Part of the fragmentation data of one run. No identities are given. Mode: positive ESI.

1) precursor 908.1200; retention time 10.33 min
226.956 12
362.933 7
430.926 6
873.517 4
873.621 100
874.124 83
874.625 42
875.127 20
875.630 10

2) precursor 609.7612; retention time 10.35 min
90.980 4
129.990 2
135.009 4
158.967 5
216.924 3
226.957 7
265.967 3
337.113 3
590.082 27
590.411 15
590.750 9
591.080 4
591.301 2
607.542 4
609.762 100

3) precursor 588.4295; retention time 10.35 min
90.978 54
117.090 40
216.930 75
226.958 100
265.972 40
389.262 45
438.299 52
505.343 64
519.271 44
563.387 74
585.393 58
585.743 49

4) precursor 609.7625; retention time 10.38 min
90.979 1
117.095 1
135.007 2
158.967 2
200.955 1
216.925 1
226.959 4
337.111 1
338.117 1
438.295 1
438.801 1
590.086 3
590.410 2
604.843 1
606.404 1
607.534 1
607.930 1
608.186 1
609.761 100

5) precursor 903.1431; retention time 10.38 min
117.091 1
158.971 1
216.931 1
226.955 7
362.936 4
389.260 1
430.919 2
447.295 1
498.907 1
505.352 1
506.363 1
563.388 1
621.430 1
737.509 1
745.196 1
745.553 1
873.619 9
874.126 8
874.546 1
874.627 3
875.128 2
900.632 1
900.964 1
901.485 1
901.642 9
903.146 100

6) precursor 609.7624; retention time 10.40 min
90.979 1
129.991 1
135.007 1
158.968 1
226.959 2
337.113 1
447.306 1
467.318 1
505.348 1
563.390 1
590.067 1
607.927 1
609.761 100

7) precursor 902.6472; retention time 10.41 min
175.135 1
186.128 1
226.957 3
362.934 1
389.261 1
430.923 1
447.306 1
621.434 1
679.475 1
737.520 1
873.623 2
874.120 1
902.645 100

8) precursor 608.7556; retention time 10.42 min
90.980 8
129.991 14
135.007 7
158.968 12
197.980 6
200.956 6
226.956 22
265.970 19
270.985 7
337.115 9
389.258 14
438.295 5
447.307 7
505.353 5
563.377 7
605.406 5
608.758 100

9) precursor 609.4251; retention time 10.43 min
129.990 1
158.969 1
226.957 1
609.426 100

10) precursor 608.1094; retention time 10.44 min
129.990 94
158.967 67
200.958 36
226.955 81
265.966 100
270.988 27
331.215 31
337.112 46
389.261 44
409.278 46
409.778 30
438.296 32
447.299 58
505.347 48
563.393 48
605.442 29

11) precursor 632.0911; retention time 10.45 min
90.978 10
158.967 39
216.927 4
226.956 100
362.935 6
608.751 6
609.088 4
609.426 83
609.761 94
609.841 4
610.093 46
610.426 25
610.767 5
629.116 5

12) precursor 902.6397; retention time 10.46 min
117.094 1
226.956 2
362.931 1
447.302 1
563.390 1
621.431 1
679.475 1
902.642 100

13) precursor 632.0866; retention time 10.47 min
90.978 13
158.966 29
226.956 71
362.935 5
609.426 86
609.761 100
610.093 74
610.430 26
610.766 12

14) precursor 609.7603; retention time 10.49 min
389.258 1
447.302 1
609.760 100

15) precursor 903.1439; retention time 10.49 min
226.955 1
447.300 1
621.430 1
901.633 3
903.144 100

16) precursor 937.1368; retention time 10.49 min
902.642 100
903.145 89
903.643 48
904.147 22
904.649 7

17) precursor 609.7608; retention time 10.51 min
447.302 1
609.761 100

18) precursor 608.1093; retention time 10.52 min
90.979 32
129.990 50
158.967 54
197.980 41
226.956 98
265.967 100
337.113 35
389.262 75
409.783 28
447.303 62
505.349 31
506.349 32
563.383 49
605.422 38

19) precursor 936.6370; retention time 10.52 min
226.956 6
902.643 100
903.146 96
903.646 58
904.147 25
904.650 9

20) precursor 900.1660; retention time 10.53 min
117.092 39
157.108 21
157.127 31
175.135 22
186.129 21
216.928 27
218.929 30
226.956 93
233.178 24
265.969 19
352.907 32
362.936 26
389.259 38
390.269 19
420.896 54
422.890 21
430.922 22
447.301 86
505.344 37
563.382 44
621.436 54
679.477 53
737.512 100
738.507 26
795.553 51
853.605 46
854.604 21

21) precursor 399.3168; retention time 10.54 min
129.991 12
399.316 100

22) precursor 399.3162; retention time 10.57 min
90.978 3
129.991 14
396.472 3
397.296 3
399.317 100

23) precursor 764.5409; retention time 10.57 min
158.968 5
216.928 5
226.956 13
744.861 67
745.198 77
745.532 55
745.863 26
746.198 11
761.188 6
761.524 5
764.543 100

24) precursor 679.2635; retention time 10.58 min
337.113 42
338.117 8
365.143 100
366.148 22

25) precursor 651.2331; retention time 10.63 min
226.957 5
337.112 100
338.115 20
628.773 13
629.108 16
629.447 10

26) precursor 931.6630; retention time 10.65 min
158.967 1
186.129 1
216.933 1
226.956 3
227.961 1
430.925 1
505.347 1
563.384 1
621.420 1
679.476 1
737.518 1
895.638 1
902.641 3
903.143 1
903.646 1
929.172 1
931.665 100

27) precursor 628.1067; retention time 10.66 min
90.978 6
158.969 17
216.927 19
218.925 6
226.958 31
380.252 3
408.271 3
409.273 4
409.776 3
438.299 5
438.808 3
447.306 7
467.333 4
496.344 4
505.346 5
563.388 4
609.426 4
621.422 6
622.432 4
628.103 100

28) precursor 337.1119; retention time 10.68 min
129.990 5
135.006 3
335.187 10
337.112 100

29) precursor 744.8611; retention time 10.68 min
129.991 1
158.965 1
197.978 1
226.956 6
265.968 4
313.202 1
351.241 1
362.936 1
389.258 1
409.273 1
438.295 2
438.795 1
447.300 1
467.330 1
496.345 1
525.356 1
554.380 1
621.431 1
744.860 100

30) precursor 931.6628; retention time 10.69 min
117.093 1
175.136 1
226.957 2
505.337 1
621.429 1
679.482 1
737.516 1
795.562 1
931.663 100

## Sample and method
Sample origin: Homo sapiens
Instrument: impact
Method: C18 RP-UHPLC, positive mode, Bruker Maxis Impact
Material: Stool
Study: SEED - Disease-associated microbial species, for disease diagnosis and preventionof Type I diabetes
Accession: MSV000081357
